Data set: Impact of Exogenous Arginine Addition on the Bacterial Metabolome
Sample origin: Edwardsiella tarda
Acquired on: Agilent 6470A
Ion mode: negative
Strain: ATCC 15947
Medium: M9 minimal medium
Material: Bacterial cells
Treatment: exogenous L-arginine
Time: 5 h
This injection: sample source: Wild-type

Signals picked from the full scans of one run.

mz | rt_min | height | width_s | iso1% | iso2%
426.923 | 11.16 | 1.1e6 | 49 | - | -
112.963 | 11.16 | 1.1e6 | 2 | - | -
334.906 | 11.17 | 2.5e6 | 44 | - | -
402.893 | 11.17 | 2.4e6 | 42 | 17 | -
723.536 | 11.17 | 9.0e5 | 16 | 52 | -
611.564 | 11.17 | 5.1e5 | 13 | - | -
332.922 | 11.17 | 4.6e5 | 52 | - | -
637.589 | 11.18 | 8.9e5 | 17 | 44 | -
295.264 | 11.19 | 2.2e6 | 5 | 21 | -
363.252 | 11.19 | 9.4e5 | 4 | - | -
298.943 | 11.21 | 1.3e6 | 106 | - | -
308.916 | 11.22 | 1.3e6 | 49 | - | -
112.992 | 11.22 | 4.7e5 | 17 | - | -
115.915 | 11.24 | 8.1e5 | 14 | - | -
555.214 | 11.27 | 2.8e6 | 5 | 24 | -
691.190 | 11.27 | 1.1e6 | 5 | 27 | -
383.189 | 11.27 | 9.9e5 | 5 | 27 | -
412.192 | 11.27 | 8.4e5 | 5 | 28 | -
487.226 | 11.28 | 3.7e6 | 4 | 22 | -
190.928 | 11.28 | 2.7e6 | 2 | - | -
623.202 | 11.28 | 1.7e6 | 5 | 30 | -
329.269 | 11.28 | 1.6e6 | 4 | 19 | -
481.209 | 11.28 | 9.6e5 | 5 | 20 | -
759.178 | 11.28 | 8.9e5 | 5 | 25 | -
146.938 | 11.28 | 8.9e5 | 2 | - | -
397.244 | 11.28 | 7.3e5 | 5 | 31 | -
827.165 | 11.28 | 6.0e5 | 5 | 31 | -
465.231 | 11.28 | 4.8e5 | 4 | - | -
341.222 | 11.28 | 4.5e5 | 4 | - | -
601.207 | 11.28 | 4.4e5 | 5 | - | -
413.222 | 11.29 | 1.6e6 | 5 | 25 | -
549.197 | 11.29 | 7.0e5 | 5 | - | -
617.185 | 11.29 | 6.8e5 | 5 | - | -
199.931 | 11.29 | 5.3e5 | 68 | - | -
115.916 | 11.30 | 6.6e5 | 4 | - | -
591.292 | 11.32 | 3.1e6 | 10 | 33 | 7
430.928 | 11.32 | 1.4e6 | 17 | - | -
659.280 | 11.32 | 9.5e5 | 11 | 38 | -
566.903 | 11.32 | 7.2e5 | 14 | - | -
727.267 | 11.32 | 5.3e5 | 10 | 36 | -
